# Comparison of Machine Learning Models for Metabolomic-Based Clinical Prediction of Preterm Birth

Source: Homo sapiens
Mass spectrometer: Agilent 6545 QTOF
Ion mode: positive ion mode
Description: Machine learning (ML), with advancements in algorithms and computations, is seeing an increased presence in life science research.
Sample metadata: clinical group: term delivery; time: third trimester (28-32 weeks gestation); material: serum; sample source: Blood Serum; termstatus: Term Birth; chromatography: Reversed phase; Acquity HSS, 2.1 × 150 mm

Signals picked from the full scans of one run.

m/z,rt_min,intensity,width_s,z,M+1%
245.064,1.28,7.5e2,3,-,-
176.549,1.28,7.5e2,7,-,-
276.143,1.29,4.9e3,5,1,15
214.068,1.29,4.2e3,8,-,-
247.078,1.29,2.4e3,7,-,-
305.119,1.29,2.4e3,7,-,-
89.070,1.29,1.1e3,4,-,-
211.068,1.29,1.0e3,5,-,-
171.112,1.29,7.6e2,4,-,-
188.091,1.30,6.1e3,4,-,-
231.083,1.30,5.6e3,9,1,9
221.032,1.30,3.1e3,7,-,-
172.040,1.30,2.3e3,7,-,-
150.018,1.30,2.2e3,7,-,-
261.093,1.30,1.9e3,10,-,-
174.991,1.30,1.9e3,8,-,-
162.017,1.30,1.1e3,6,-,-
185.041,1.30,1.0e3,6,-,-
124.508,1.30,9.7e2,7,-,-
174.013,1.30,8.2e2,6,-,-
130.525,1.30,7.4e2,7,-,-
138.052,1.30,2.5e3,10,-,-
139.075,1.30,1.7e3,6,-,-
170.012,1.30,1.0e3,8,-,-
110.974,1.30,1.0e3,8,-,-
209.089,1.30,9.6e2,7,-,-
226.068,1.31,9.2e2,10,-,-
153.064,1.31,1.8e3,8,-,-
176.029,1.31,1.2e3,7,-,-
244.993,1.32,3.2e3,8,-,-
234.999,1.32,1.1e3,5,-,-
159.063,1.33,3.0e3,7,-,-
337.040,1.33,1.5e3,13,-,-
188.060,1.33,8.5e2,8,-,-
141.066,1.33,7.8e2,6,-,-
193.973,1.33,1.3e3,6,-,-
157.141,1.35,1.2e3,10,-,-
357.006,1.36,8.1e2,5,-,-
112.530,1.37,1.2e3,15,-,-
69.069,1.38,7.5e2,6,-,-
184.058,1.40,2.3e3,14,-,-
213.036,1.40,3.6e3,6,1,9
88.932,1.40,1.0e3,16,-,-
176.066,1.41,1.4e3,6,-,-
269.053,1.42,1.6e3,13,-,-
209.059,1.44,8.3e2,14,-,-
165.062,1.45,9.4e2,4,-,-
201.073,1.46,2.2e3,16,1,15
94.504,1.46,8.3e2,8,-,-
137.019,1.46,9.9e2,56,-,-
244.079,1.47,1.7e3,7,-,-
117.054,1.47,8.2e2,5,-,-
133.033,1.47,3.1e3,5,-,-
66.004,1.47,1.9e3,16,-,-
86.517,1.47,1.9e3,10,-,-
188.000,1.47,1.3e3,11,-,-
219.017,1.47,8.0e2,5,-,-
191.971,1.47,7.6e2,11,-,-
146.117,1.48,8.2e2,4,-,-
172.059,1.48,2.9e3,5,-,-
284.099,1.49,9.9e2,12,-,-
162.036,1.49,7.5e2,7,-,-
175.059,1.50,1.5e3,6,-,-
116.012,1.50,1.0e3,4,-,-
224.127,1.50,7.6e2,6,-,-
249.027,1.51,1.9e3,5,-,-
162.997,1.51,1.3e3,5,-,-
143.118,1.51,1.3e3,5,-,-
277.146,1.51,9.0e2,11,-,-
269.087,1.52,2.0e3,7,-,-
176.029,1.52,1.3e3,5,-,-
215.088,1.52,4.0e3,9,1,10
213.123,1.53,4.4e3,6,1,10
327.190,1.53,1.2e3,8,-,-
237.034,1.53,7.4e2,10,-,-
216.055,1.53,2.0e3,7,-,-
316.135,1.54,3.0e3,7,1,18
269.185,1.54,8.4e2,6,-,-
229.068,1.54,4.5e3,7,1,12
328.135,1.54,8.9e2,6,-,-
250.104,1.55,2.4e3,5,1,14
262.096,1.55,1.4e3,7,-,-
282.190,1.55,1.3e3,5,-,-
154.084,1.57,2.7e3,5,-,-
176.066,1.57,4.6e3,6,1,10
128.070,1.57,3.9e3,6,1,9
109.076,1.57,2.0e3,5,-,-
312.119,1.57,9.6e2,5,-,-
232.025,1.57,8.6e2,6,-,-
163.047,1.58,2.2e3,6,-,-
365.140,1.58,2.2e3,7,1,23
108.042,1.59,4.7e3,6,-,-
102.127,1.59,1.0e3,7,-,-
261.093,1.61,5.3e3,6,-,-
148.096,1.61,4.6e3,5,-,-
170.078,1.62,5.8e3,5,-,-
258.094,1.62,9.0e2,9,-,-
98.059,1.62,7.7e2,6,-,-
242.099,1.62,1.1e3,18,-,-
167.079,1.63,2.5e3,11,-,-
252.089,1.63,1.4e3,8,-,-
190.107,1.63,1.1e3,6,-,-
176.050,1.63,9.2e2,6,-,-
260.112,1.63,8.4e2,5,-,-
212.089,1.63,4.8e3,5,-,-
181.026,1.63,7.8e2,6,-,-
136.040,1.64,8.4e2,6,-,-
230.157,1.65,1.5e3,8,-,-
204.011,1.65,9.2e2,6,-,-
240.078,1.65,8.1e2,5,-,-
234.133,1.65,1.1e3,11,-,-
186.055,1.66,1.3e3,6,-,-
251.135,1.67,1.4e3,6,-,-
241.068,1.68,1.8e3,8,-,-
203.052,1.69,2.9e3,7,-,-
150.052,1.69,1.9e3,9,-,-
146.081,1.70,7.4e2,9,-,-
185.078,1.71,2.9e3,6,-,-
204.123,1.71,2.1e3,7,-,-
88.075,1.71,1.6e3,5,-,-
225.123,1.71,7.7e2,6,-,-
141.958,1.72,5.3e3,97,1,6
203.088,1.72,1.8e3,7,-,-
152.069,1.72,3.5e3,9,-,-
164.107,1.72,1.1e3,8,-,-
129.065,1.72,8.1e2,5,-,-
245.099,1.73,3.9e3,8,1,11
165.063,1.73,1.4e3,6,-,-
200.127,1.73,1.1e3,6,-,-
98.025,1.73,8.4e2,6,-,-
146.117,1.73,1.4e3,5,-,-
226.143,1.73,8.6e2,10,-,-
185.041,1.74,7.7e2,8,-,-
162.036,1.74,3.6e3,6,2,13
240.083,1.74,8.4e2,7,-,-
323.063,1.75,1.3e3,7,-,-
242.063,1.75,1.0e3,11,-,-
166.048,1.75,9.6e2,13,-,-
270.094,1.75,1.5e3,5,-,-
253.067,1.76,1.9e3,5,-,-
318.151,1.76,1.1e3,6,-,-
231.018,1.76,7.6e2,7,-,-
237.034,1.77,4.9e3,5,1,8
183.062,1.77,1.2e3,14,-,-
87.028,1.77,1.2e3,5,-,-
210.988,1.77,1.1e3,7,-,-
179.079,1.77,1.0e3,9,-,-
190.045,1.78,1.9e3,7,1,18
277.095,1.78,1.0e3,5,-,-
281.053,1.78,8.9e2,6,-,-
395.058,1.78,3.7e3,4,1,12
293.053,1.78,2.0e3,4,-,-
155.068,1.78,1.3e3,7,-,-
130.047,1.78,9.9e2,4,-,-
373.077,1.78,9.2e2,4,-,-
288.074,1.78,8.7e2,4,-,-
225.054,1.78,8.1e2,6,-,-
269.030,1.79,4.3e3,4,1,8
247.048,1.79,4.1e3,4,-,-
275.047,1.79,3.6e3,4,1,10
219.053,1.79,2.2e3,5,-,-
69.033,1.79,1.7e3,5,-,-
107.541,1.79,1.3e3,6,-,-
143.001,1.79,1.2e3,6,-,-
233.059,1.79,9.6e2,4,-,-
303.035,1.79,9.3e2,10,-,-
521.088,1.79,8.2e2,4,-,-
339.095,1.79,7.8e2,6,-,-
173.047,1.79,7.4e2,3,-,-
131.001,1.79,5.4e3,8,-,-
133.051,1.79,3.2e3,5,-,-
184.028,1.79,2.7e3,6,-,-
56.964,1.79,1.8e3,5,-,-
181.989,1.79,1.3e3,6,-,-
109.023,1.79,1.3e3,7,-,-
351.095,1.79,1.2e3,4,-,-
69.515,1.79,1.2e3,5,-,-
164.920,1.79,9.5e2,5,-,-
166.017,1.80,3.2e3,5,-,-
97.991,1.80,2.6e3,6,-,-
361.077,1.80,2.3e3,6,1,19
241.026,1.80,8.0e2,5,-,-
113.963,1.80,5.5e3,54,-,-
72.937,1.80,2.3e3,56,-,-
193.997,1.80,1.6e3,39,-,-
190.107,1.80,1.3e3,8,-,-
236.050,1.80,1.1e3,8,-,-
227.052,1.81,1.6e3,11,-,-
203.138,1.82,2.7e3,6,-,-
189.051,1.83,1.8e3,7,-,-
233.099,1.83,1.2e3,8,-,-
206.042,1.83,7.6e2,8,-,-
299.107,1.84,1.6e3,5,-,-
141.049,1.84,1.4e3,6,-,-
293.089,1.84,4.1e3,5,1,13
168.122,1.84,1.5e3,7,-,-
89.059,1.84,1.2e3,6,-,-
170.073,1.85,9.2e2,3,-,-
255.083,1.86,1.9e3,10,1,16
252.038,1.86,1.3e3,7,-,-
297.090,1.88,9.2e2,5,-,-
143.067,1.90,3.9e3,6,-,-
116.016,1.91,6.2e3,6,-,-
176.127,1.91,4.9e3,6,1,16
124.544,1.91,9.5e2,10,-,-
102.014,1.91,9.0e2,8,-,-
99.033,1.91,9.2e2,10,-,-
157.046,1.91,8.7e2,8,-,-
137.998,1.92,1.3e3,6,-,-
171.020,1.93,3.7e3,6,-,-
284.112,1.93,2.4e3,15,1,17
210.073,1.93,1.5e3,8,-,-
293.146,1.93,1.4e3,7,-,-
196.094,1.93,9.1e2,7,-,-
220.100,1.93,7.5e2,7,-,-
223.105,1.94,5.6e3,6,1,11
202.107,1.94,1.7e3,6,-,-
144.066,1.94,7.7e2,10,-,-
119.089,1.95,1.3e3,10,-,-
149.037,1.95,7.9e2,5,-,-
90.091,1.96,3.2e3,10,-,-
113.523,1.96,1.6e3,7,-,-
186.081,1.96,1.0e3,8,-,-
202.039,1.96,8.2e2,10,-,-
78.520,1.96,7.9e2,10,-,-
184.094,1.96,1.7e3,11,-,-
139.033,1.98,2.1e3,7,-,-
181.058,1.98,1.6e3,5,-,-
303.104,1.98,1.1e3,20,-,-
100.075,1.98,3.5e3,9,-,-
167.056,1.98,1.8e3,6,-,-
200.089,1.98,7.8e2,16,-,-
159.076,1.98,7.7e2,6,-,-
93.010,1.98,7.5e2,8,-,-
180.063,1.99,1.1e3,14,-,-
167.002,1.99,1.0e3,7,-,-
167.031,1.99,4.9e3,6,1,8
204.123,1.99,3.4e3,7,-,-
273.093,1.99,2.3e3,10,1,13
172.133,2.00,3.1e3,6,-,-
182.079,2.00,1.5e3,9,-,-
235.136,2.00,1.2e3,14,-,-
242.063,2.00,7.9e2,7,-,-
245.063,2.01,9.7e2,6,-,-
223.082,2.01,1.7e3,8,-,-
211.093,2.01,1.2e3,7,-,-
183.062,2.02,2.0e3,8,-,-
97.969,2.03,1.1e3,103,-,-
253.117,2.04,1.5e3,7,-,-
239.077,2.05,2.7e3,7,-,-
201.073,2.06,2.0e3,11,-,-
83.085,2.06,1.3e3,5,-,-
262.127,2.06,1.2e3,11,-,-
88.076,2.06,8.5e2,8,-,-
261.059,2.06,9.7e2,7,-,-
159.529,2.06,9.5e2,6,-,-
188.128,2.09,1.6e3,8,-,-
221.039,2.11,8.6e2,9,-,-
122.096,2.12,2.4e3,10,-,-
159.065,2.12,1.8e3,7,-,-
198.073,2.13,4.8e3,8,-,-
187.094,2.16,2.5e3,6,-,-
145.035,2.16,9.2e2,56,-,-
215.088,2.17,3.0e3,17,-,-
191.079,2.17,1.3e3,6,-,-
166.047,2.17,1.2e3,14,-,-
289.124,2.18,2.4e3,10,1,16
305.119,2.18,7.7e2,13,-,-
227.052,2.18,2.7e3,6,-,-
210.073,2.18,1.1e3,10,-,-
210.112,2.20,1.8e3,10,-,-
171.062,2.20,4.9e3,21,-,-
101.059,2.20,1.5e3,7,-,-
124.028,2.22,3.9e3,7,-,-
232.090,2.22,8.8e2,8,-,-
186.074,2.22,7.5e2,8,-,-
99.044,2.22,4.0e3,6,1,6
247.048,2.22,2.9e3,7,-,-
277.065,2.22,1.5e3,5,-,-
162.091,2.22,1.3e3,17,-,-
215.052,2.22,9.3e2,9,-,-
139.036,2.23,3.0e3,7,-,-
299.047,2.23,2.1e3,4,-,-
167.056,2.23,1.8e3,7,-,-
212.000,2.23,1.0e3,7,-,-
314.120,2.23,7.5e2,7,-,-
157.046,2.24,4.8e3,7,1,8
136.028,2.24,1.2e3,5,-,-
98.518,2.25,1.9e3,7,-,-
240.083,2.25,1.8e3,9,-,-
204.123,2.26,2.0e3,7,-,-
180.063,2.31,1.7e3,8,-,-
104.008,2.31,1.1e3,95,-,-
143.067,2.32,6.1e3,6,-,-
132.003,2.32,5.4e3,170,-,-
256.078,2.32,9.3e2,9,-,-
247.128,2.32,1.4e3,6,-,-
182.985,2.32,1.3e3,81,-,-
158.081,2.33,1.5e3,7,-,-
84.960,2.33,2.8e3,184,-,-
89.507,2.34,5.9e3,57,-,-
122.964,2.34,1.6e3,164,-,-
152.069,2.36,1.8e3,15,-,-
242.099,2.36,1.3e3,12,-,-
106.004,2.36,7.7e2,115,-,-
156.063,2.37,7.5e2,8,-,-
68.993,2.37,4.5e3,112,-,-
61.007,2.37,1.1e3,28,-,-
174.123,2.38,3.5e3,6,1,9
158.002,2.38,2.1e3,95,-,-
149.020,2.38,1.3e3,8,-,-
228.085,2.39,2.4e3,13,-,-
188.127,2.40,1.3e3,13,-,-
111.091,2.41,3.5e3,5,-,-
157.096,2.41,5.9e3,5,-,-
199.107,2.41,7.7e2,9,-,-
197.078,2.42,1.1e3,28,-,-
211.094,2.42,9.9e2,13,-,-
102.091,2.42,9.7e2,5,-,-
229.104,2.42,1.2e3,12,-,-
221.089,2.44,8.1e2,20,-,-
202.143,2.44,3.3e3,7,1,12
136.075,2.45,1.3e3,7,-,-
81.520,2.46,8.6e2,31,-,-
94.065,2.46,8.2e2,10,-,-
163.033,2.47,1.9e3,6,-,-
138.091,2.48,3.5e3,6,1,10
195.082,2.48,3.0e3,17,1,12
235.136,2.48,1.9e3,11,-,-
223.082,2.48,1.2e3,8,-,-
192.065,2.49,1.5e3,8,-,-
305.084,2.50,1.2e3,8,-,-
208.096,2.50,1.2e3,5,-,-
181.057,2.50,9.1e2,9,-,-
256.115,2.51,9.5e2,12,-,-
226.104,2.52,1.0e3,5,-,-
215.052,2.52,8.0e2,10,-,-
259.114,2.52,8.6e2,6,-,-
257.098,2.53,1.5e3,8,-,-
172.096,2.53,1.4e3,12,-,-
210.049,2.54,3.4e3,7,-,-
91.054,2.54,5.4e3,7,1,8
243.083,2.54,4.2e3,8,1,11
149.059,2.55,5.8e3,7,1,12
167.067,2.55,2.7e3,10,-,-
119.072,2.55,1.7e3,6,-,-
118.065,2.55,1.7e3,8,-,-
250.038,2.55,1.4e3,7,-,-
471.229,2.55,1.3e3,6,1,29
283.164,2.55,1.0e3,7,-,-
105.044,2.55,8.7e2,6,-,-
188.068,2.55,4.8e3,6,-,-
93.070,2.55,2.6e3,7,-,-
102.046,2.55,2.5e3,7,-,-
105.070,2.56,1.4e3,8,-,-
282.118,2.57,1.7e3,5,1,20
225.123,2.57,1.1e3,10,-,-
279.130,2.57,7.9e2,6,-,-
77.038,2.57,4.0e3,7,-,-
175.107,2.58,1.9e3,9,-,-
310.127,2.58,1.1e3,14,-,-
306.149,2.58,1.1e3,17,-,-
179.067,2.59,1.4e3,7,-,-
87.080,2.60,2.5e3,5,-,-
247.113,2.60,7.6e2,10,-,-
328.138,2.60,2.6e3,17,-,-
118.046,2.61,2.2e3,6,-,-
124.064,2.61,1.2e3,4,-,-
185.078,2.62,5.0e3,11,-,-
92.535,2.62,1.9e3,6,-,-
203.052,2.65,1.8e3,7,-,-
221.039,2.66,8.0e2,7,-,-
123.061,2.67,1.5e3,6,-,-
211.057,2.67,1.4e3,13,-,-
173.080,2.68,3.7e3,9,1,9
114.091,2.68,3.2e3,9,-,-
159.065,2.68,1.9e3,7,-,-
108.015,2.68,7.4e2,5,-,-
204.123,2.69,2.6e3,6,-,-
240.101,2.69,1.1e3,12,-,-
156.088,2.69,7.4e2,8,-,-
90.091,2.69,4.7e3,8,-,-
216.054,2.69,7.7e2,8,-,-
285.177,2.71,2.7e3,6,-,-
239.077,2.71,1.0e3,6,-,-
133.105,2.72,2.3e3,8,-,-
125.071,2.72,6.1e3,6,-,-
261.059,2.72,2.0e3,7,-,-
192.063,2.74,4.8e3,7,1,9
303.104,2.74,7.4e2,7,-,-
187.094,2.76,1.4e3,6,-,-
180.101,2.76,1.2e3,6,-,-
181.094,2.76,4.0e3,14,-,-
186.074,2.76,9.8e2,5,-,-
205.044,2.77,2.3e3,6,-,-
210.073,2.77,1.1e3,15,-,-
231.083,2.78,2.1e3,8,-,-
184.065,2.78,1.8e3,6,-,-
261.120,2.79,1.6e3,15,-,-
319.098,2.79,1.5e3,5,-,-
